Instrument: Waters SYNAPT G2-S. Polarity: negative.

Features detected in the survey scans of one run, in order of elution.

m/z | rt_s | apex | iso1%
327.234 | 763 | 5.0e2 | -
745.500 | 764 | 4.4e3 | -
477.246 | 764 | 4.1e3 | 31
738.506 | 764 | 3.8e3 | 41
478.295 | 764 | 3.3e3 | 30
700.527 | 764 | 3.2e3 | 51
423.420 | 764 | 3.0e3 | 29
775.547 | 764 | 3.0e3 | -
722.511 | 764 | 3.0e3 | -
774.539 | 764 | 2.8e3 | -
794.566 | 764 | 2.0e3 | 41
693.469 | 764 | 2.0e3 | -
525.281 | 764 | 1.8e3 | -
666.602 | 764 | 1.7e3 | 26
816.655 | 764 | 1.7e3 | 48
773.531 | 764 | 1.7e3 | -
726.543 | 764 | 1.7e3 | 47
526.292 | 764 | 1.6e3 | 36
782.496 | 764 | 1.4e3 | 49
721.499 | 764 | 1.4e3 | -
528.308 | 764 | 1.4e3 | 33
409.204 | 764 | 1.3e3 | -
680.616 | 764 | 1.2e3 | -
762.504 | 764 | 1.2e3 | 70
698.512 | 764 | 1.1e3 | 61
801.561 | 764 | 1.0e3 | -
761.532 | 764 | 9.4e2 | -
795.525 | 764 | 8.3e2 | -
833.515 | 764 | 8.2e2 | 73
804.550 | 764 | 8.0e2 | -
719.527 | 764 | 7.2e2 | -
808.506 | 764 | 6.4e2 | -
770.506 | 764 | 6.3e2 | -
816.449 | 764 | 6.3e2 | 48
797.532 | 764 | 6.3e2 | 53
810.519 | 764 | 6.2e2 | -
831.571 | 764 | 6.2e2 | 72
691.490 | 764 | 5.9e2 | -
930.606 | 764 | 5.8e2 | 53
735.515 | 764 | 5.8e2 | -
862.659 | 764 | 5.6e2 | -
736.519 | 764 | 5.6e2 | -
859.526 | 764 | 5.1e2 | 83
752.559 | 764 | 5.0e2 | -
800.613 | 764 | 4.9e2 | -
844.683 | 764 | 4.8e2 | -
851.468 | 764 | 4.8e2 | -
879.598 | 764 | 4.6e2 | -
717.503 | 764 | 4.6e2 | -
712.493 | 764 | 4.5e2 | 53
878.555 | 764 | 4.5e2 | -
786.512 | 765 | 9.5e2 | 43
805.564 | 765 | 8.5e2 | -
890.461 | 765 | 8.0e2 | -
843.454 | 765 | 5.2e2 | -
701.513 | 765 | 5.1e2 | -
136.892 | 767 | 6.7e2 | -
443.247 | 769 | 4.4e3 | 46
427.215 | 769 | 8.5e2 | -
359.152 | 769 | 7.8e2 | -
849.451 | 771 | 5.4e2 | -
291.196 | 772 | 8.0e2 | -
428.283 | 773 | 5.9e2 | -
610.540 | 775 | 1.6e3 | 43
255.233 | 777 | 1.9e3 | -
508.340 | 778 | 7.3e2 | -
600.512 | 778 | 5.2e2 | -
718.534 | 779 | 7.0e2 | 35
719.477 | 779 | 5.6e2 | -
818.564 | 779 | 4.8e2 | -
808.510 | 780 | 4.7e2 | -
365.342 | 781 | 1.0e3 | -
724.511 | 781 | 7.3e2 | -
787.545 | 781 | 4.8e2 | -
624.203 | 781 | 4.7e2 | -
383.353 | 782 | 7.6e2 | -
806.490 | 782 | 5.2e2 | -
814.428 | 783 | 9.7e2 | 64
339.326 | 783 | 5.2e2 | -
752.559 | 783 | 4.7e2 | -
502.289 | 784 | 6.3e2 | -
690.517 | 784 | 5.6e2 | -
719.461 | 785 | 5.5e2 | -
864.446 | 787 | 7.2e2 | -
724.524 | 788 | 7.8e2 | -
868.513 | 788 | 5.2e2 | -
297.280 | 790 | 1.5e3 | -
605.405 | 790 | 1.4e3 | 49
577.393 | 790 | 4.5e2 | -
134.895 | 791 | 1.8e3 | -
772.513 | 791 | 4.8e2 | 39
776.539 | 793 | 7.2e2 | -
879.590 | 793 | 5.5e2 | -
864.459 | 793 | 5.2e2 | -
477.467 | 794 | 1.5e3 | -
777.537 | 795 | 6.6e2 | -
802.573 | 795 | 4.6e2 | -
761.558 | 797 | 5.6e2 | -
693.621 | 799 | 4.6e2 | 48
135.971 | 800 | 3.5e3 | -
715.554 | 800 | 1.0e3 | 21
149.995 | 800 | 6.0e2 | -
788.522 | 800 | 5.2e2 | -
788.547 | 801 | 5.9e2 | -
142.924 | 802 | 3.9e3 | -
139.929 | 802 | 1.7e3 | -
196.984 | 802 | 1.1e3 | -
143.923 | 802 | 9.6e2 | -
722.511 | 803 | 4.7e3 | 41
762.507 | 803 | 4.6e3 | 55
789.533 | 803 | 3.3e3 | -
690.508 | 803 | 2.5e3 | 55
774.536 | 803 | 2.1e3 | -
821.563 | 803 | 1.7e3 | -
721.501 | 803 | 1.3e3 | -
692.618 | 803 | 1.2e3 | -
739.509 | 803 | 1.1e3 | -
795.573 | 803 | 1.1e3 | -
719.461 | 803 | 1.0e3 | -
701.517 | 803 | 8.7e2 | -
816.444 | 804 | 4.7e3 | 42
325.184 | 804 | 4.5e3 | -
695.465 | 804 | 4.4e3 | 35
875.474 | 804 | 4.1e3 | 38
919.443 | 804 | 4.0e3 | -
846.432 | 804 | 3.9e3 | -
908.474 | 804 | 3.9e3 | -
808.546 | 804 | 3.7e3 | 58
806.495 | 804 | 3.7e3 | 57
838.432 | 804 | 3.6e3 | 54
775.546 | 804 | 3.6e3 | -
741.524 | 804 | 3.5e3 | -
841.500 | 804 | 3.4e3 | 51
810.530 | 804 | 3.2e3 | -
874.464 | 804 | 3.2e3 | -
693.470 | 804 | 2.6e3 | 42
800.451 | 804 | 2.6e3 | -
790.432 | 804 | 2.5e3 | -
898.491 | 804 | 2.4e3 | -
493.334 | 804 | 2.4e3 | -
808.510 | 804 | 2.3e3 | -
473.283 | 804 | 2.3e3 | 23
736.518 | 804 | 2.2e3 | 47
814.478 | 804 | 2.1e3 | 38
395.247 | 804 | 2.1e3 | -
671.466 | 804 | 2.0e3 | 46
773.530 | 804 | 2.0e3 | -
771.518 | 804 | 1.8e3 | 43
699.496 | 804 | 1.7e3 | -
100.934 | 804 | 1.6e3 | -
479.321 | 804 | 1.6e3 | -
305.215 | 804 | 1.5e3 | -
890.636 | 804 | 1.5e3 | -
682.591 | 804 | 1.4e3 | -
769.503 | 804 | 1.4e3 | 58
761.532 | 804 | 1.4e3 | 76
673.480 | 804 | 1.4e3 | -
793.500 | 804 | 1.3e3 | -
837.541 | 804 | 1.3e3 | -
760.517 | 804 | 1.3e3 | -
707.486 | 804 | 1.2e3 | 48
801.560 | 804 | 1.2e3 | -
894.496 | 804 | 1.2e3 | -
798.440 | 804 | 1.1e3 | -
824.457 | 804 | 1.1e3 | -
893.573 | 804 | 1.1e3 | -
826.468 | 804 | 1.1e3 | -
733.501 | 804 | 1.0e3 | -
780.480 | 804 | 9.9e2 | -
759.516 | 804 | 9.8e2 | -
864.565 | 804 | 9.5e2 | -
756.518 | 804 | 9.4e2 | -
468.305 | 804 | 9.0e2 | -
909.547 | 804 | 8.1e2 | -
817.498 | 804 | 7.6e2 | 74
451.318 | 804 | 7.5e2 | -
719.486 | 804 | 7.4e2 | -
846.529 | 804 | 7.1e2 | -
705.508 | 804 | 6.9e2 | -
816.575 | 804 | 5.9e2 | -
731.525 | 804 | 5.6e2 | -
794.540 | 805 | 4.2e3 | 55
578.218 | 805 | 3.5e3 | 41
626.218 | 805 | 3.2e3 | -
135.895 | 805 | 3.1e3 | -
277.184 | 805 | 2.2e3 | -
628.234 | 805 | 2.1e3 | -
319.231 | 805 | 2.1e3 | -
576.203 | 805 | 2.0e3 | -
291.200 | 805 | 1.8e3 | -
114.934 | 805 | 1.5e3 | -
118.927 | 805 | 1.5e3 | -
514.284 | 805 | 1.4e3 | -
869.567 | 805 | 1.3e3 | 52
924.505 | 805 | 1.0e3 | -
888.447 | 805 | 1.0e3 | -
832.494 | 805 | 8.1e2 | -
303.199 | 805 | 7.5e2 | -
818.570 | 806 | 3.2e3 | 52
751.535 | 806 | 2.2e3 | -
483.273 | 806 | 1.7e3 | -
951.521 | 806 | 1.7e3 | -
640.195 | 806 | 1.4e3 | -
437.266 | 806 | 1.3e3 | -
645.326 | 806 | 1.1e3 | -
558.236 | 806 | 1.0e3 | -
452.278 | 806 | 9.8e2 | -
660.254 | 806 | 8.8e2 | -
849.553 | 806 | 8.1e2 | -
619.290 | 806 | 7.8e2 | -
800.544 | 806 | 7.6e2 | -
844.549 | 806 | 7.6e2 | -
553.313 | 806 | 7.5e2 | -
899.564 | 806 | 7.5e2 | 71
831.503 | 806 | 7.4e2 | -
522.357 | 806 | 7.1e2 | -
855.503 | 806 | 6.6e2 | -
798.537 | 806 | 5.9e2 | -
795.517 | 806 | 5.8e2 | -
480.346 | 806 | 5.7e2 | -
898.576 | 806 | 5.5e2 | -
817.530 | 806 | 5.5e2 | -
476.278 | 807 | 4.6e3 | 27
776.550 | 807 | 3.6e3 | -
854.588 | 807 | 3.3e3 | 42
303.233 | 807 | 3.2e3 | -
852.573 | 807 | 2.9e3 | 50
850.558 | 807 | 2.6e3 | 38
498.262 | 807 | 2.4e3 | -
828.573 | 807 | 2.3e3 | 35
802.559 | 807 | 2.2e3 | 32
588.331 | 807 | 2.0e3 | 46
810.553 | 807 | 1.9e3 | 47
554.382 | 807 | 1.9e3 | -
913.580 | 807 | 1.9e3 | 65
874.556 | 807 | 1.8e3 | 52
718.537 | 807 | 1.8e3 | -
770.569 | 807 | 1.7e3 | 49
327.234 | 807 | 1.7e3 | -
794.568 | 807 | 1.5e3 | -
494.361 | 807 | 1.4e3 | -
566.346 | 807 | 1.3e3 | -
664.195 | 807 | 1.2e3 | -
907.534 | 807 | 1.1e3 | 70
832.511 | 807 | 1.1e3 | -
793.552 | 807 | 1.0e3 | -
508.340 | 807 | 1.0e3 | -
538.314 | 807 | 9.3e2 | -
612.330 | 807 | 8.9e2 | -
901.505 | 807 | 8.4e2 | -
540.331 | 807 | 7.2e2 | -
848.532 | 807 | 6.2e2 | -
656.318 | 807 | 5.6e2 | -
450.262 | 807 | 5.6e2 | -
632.318 | 807 | 5.0e2 | -
329.247 | 807 | 4.5e2 | -
830.590 | 808 | 4.4e3 | 54
714.551 | 808 | 3.5e3 | 43
592.265 | 808 | 2.9e3 | 33
502.291 | 808 | 2.4e3 | -
749.579 | 808 | 2.3e3 | 40
844.687 | 808 | 2.2e3 | 65
480.308 | 808 | 2.0e3 | 27
546.281 | 808 | 1.8e3 | 30
760.556 | 808 | 1.6e3 | 53
811.535 | 808 | 1.6e3 | -
816.656 | 808 | 1.6e3 | 48
925.504 | 808 | 1.5e3 | -
747.566 | 808 | 1.4e3 | 45
689.558 | 808 | 1.2e3 | 46
874.563 | 808 | 1.2e3 | 76
890.693 | 808 | 1.1e3 | 63
582.377 | 808 | 1.1e3 | -
665.306 | 808 | 1.0e3 | -
279.233 | 808 | 9.5e2 | -
872.561 | 808 | 8.8e2 | -
568.361 | 808 | 8.6e2 | -
594.280 | 808 | 7.8e2 | -
816.515 | 808 | 7.5e2 | -
544.264 | 808 | 7.0e2 | -
830.493 | 808 | 6.7e2 | -
371.156 | 808 | 6.7e2 | -
818.527 | 808 | 6.4e2 | -
955.548 | 808 | 6.0e2 | -
568.266 | 809 | 4.0e3 | 28
281.249 | 809 | 1.3e3 | -
636.252 | 809 | 1.1e3 | -
385.172 | 809 | 9.9e2 | -
809.514 | 809 | 9.3e2 | -
687.543 | 809 | 8.0e2 | -
704.239 | 809 | 6.5e2 | -
607.421 | 809 | 6.0e2 | -
824.561 | 809 | 5.9e2 | -
944.487 | 809 | 5.9e2 | -
614.270 | 809 | 5.8e2 | -
775.595 | 809 | 5.6e2 | -
248.080 | 809 | 4.7e2 | -
894.578 | 809 | 4.7e2 | -
728.240 | 809 | 4.4e2 | -
533.291 | 811 | 1.8e3 | -
192.083 | 811 | 1.5e3 | -
342.247 | 811 | 1.1e3 | -
283.264 | 811 | 9.0e2 | -
859.689 | 811 | 8.8e2 | -
816.502 | 811 | 6.7e2 | -
805.476 | 811 | 5.3e2 | -
296.617 | 812 | 1.8e3 | -
410.234 | 812 | 1.6e3 | 26
393.139 | 812 | 9.9e2 | -
811.527 | 812 | 7.0e2 | -
357.140 | 812 | 6.8e2 | -
970.502 | 812 | 6.7e2 | -
436.250 | 812 | 6.2e2 | -
790.501 | 812 | 5.1e2 | -
185.075 | 813 | 2.2e3 | 21
902.507 | 813 | 9.8e2 | -
199.090 | 813 | 7.2e2 | -
342.873 | 815 | 1.6e3 | -
407.154 | 815 | 7.1e2 | -
297.118 | 815 | 6.6e2 | -
274.885 | 816 | 1.9e3 | 18
206.898 | 816 | 1.7e3 | 18
478.848 | 816 | 9.8e2 | -
102.957 | 816 | 5.8e2 | -
157.012 | 816 | 5.7e2 | -
410.860 | 817 | 7.3e2 | -
326.903 | 818 | 4.9e2 | -
238.931 | 819 | 8.4e2 | -
546.834 | 820 | 8.2e2 | -
682.811 | 820 | 7.2e2 | -
442.894 | 820 | 6.1e2 | -
750.795 | 820 | 5.6e2 | -
292.986 | 820 | 4.8e2 | -
614.823 | 820 | 4.7e2 | -
306.919 | 821 | 8.5e2 | -
510.882 | 821 | 6.6e2 | -
886.775 | 821 | 6.6e2 | -
592.875 | 821 | 6.5e2 | -
494.911 | 821 | 6.2e2 | -
818.782 | 821 | 6.1e2 | -
394.891 | 821 | 5.8e2 | -
374.906 | 821 | 5.7e2 | -
456.899 | 821 | 5.5e2 | -
1000.793 | 821 | 5.5e2 | -
880.794 | 821 | 5.4e2 | -
578.868 | 821 | 5.2e2 | -
562.897 | 821 | 5.0e2 | -
928.833 | 823 | 4.7e3 | 15
996.817 | 823 | 3.8e3 | -
1064.805 | 823 | 2.9e3 | -
1012.791 | 823 | 2.4e3 | -
1132.792 | 823 | 2.1e3 | -
970.814 | 823 | 2.1e3 | -
902.825 | 823 | 1.6e3 | -
1148.766 | 823 | 1.5e3 | -
868.832 | 823 | 1.4e3 | -
582.880 | 823 | 1.4e3 | -
826.850 | 823 | 1.4e3 | -
834.839 | 823 | 1.2e3 | -
650.867 | 823 | 1.0e3 | -
864.817 | 823 | 9.3e2 | 58
718.853 | 823 | 8.9e2 | -
903.325 | 823 | 8.3e2 | -
800.843 | 823 | 8.2e2 | -
938.804 | 823 | 7.7e2 | -
954.754 | 823 | 7.5e2 | 56
524.886 | 823 | 7.4e2 | -
1001.799 | 823 | 7.3e2 | -
932.808 | 823 | 7.2e2 | 64
870.813 | 823 | 7.0e2 | -
948.782 | 823 | 6.9e2 | -
1014.789 | 823 | 6.8e2 | -
660.861 | 823 | 6.5e2 | -
946.794 | 823 | 6.5e2 | -
990.800 | 823 | 6.0e2 | -
980.785 | 823 | 6.0e2 | -
854.832 | 823 | 5.9e2 | -
836.826 | 823 | 5.6e2 | -
1016.762 | 823 | 5.4e2 | -
971.315 | 823 | 5.3e2 | -
1066.795 | 823 | 5.2e2 | -
896.825 | 823 | 4.9e2 | -
925.824 | 823 | 4.9e2 | -
922.814 | 823 | 4.8e2 | -
941.792 | 823 | 4.6e2 | -
604.870 | 824 | 4.4e3 | 8
672.857 | 824 | 3.7e3 | -
536.884 | 824 | 3.6e3 | -
808.832 | 824 | 3.5e3 | 13
740.844 | 824 | 3.3e3 | 13
944.805 | 824 | 2.9e3 | -
876.819 | 824 | 2.9e3 | 18
936.818 | 824 | 2.4e3 | -
400.908 | 824 | 1.8e3 | -
1080.779 | 824 | 1.8e3 | -
978.801 | 824 | 1.2e3 | -
1046.786 | 824 | 1.1e3 | -
1028.770 | 824 | 9.0e2 | -
426.923 | 824 | 8.8e2 | -
975.794 | 824 | 6.6e2 | -
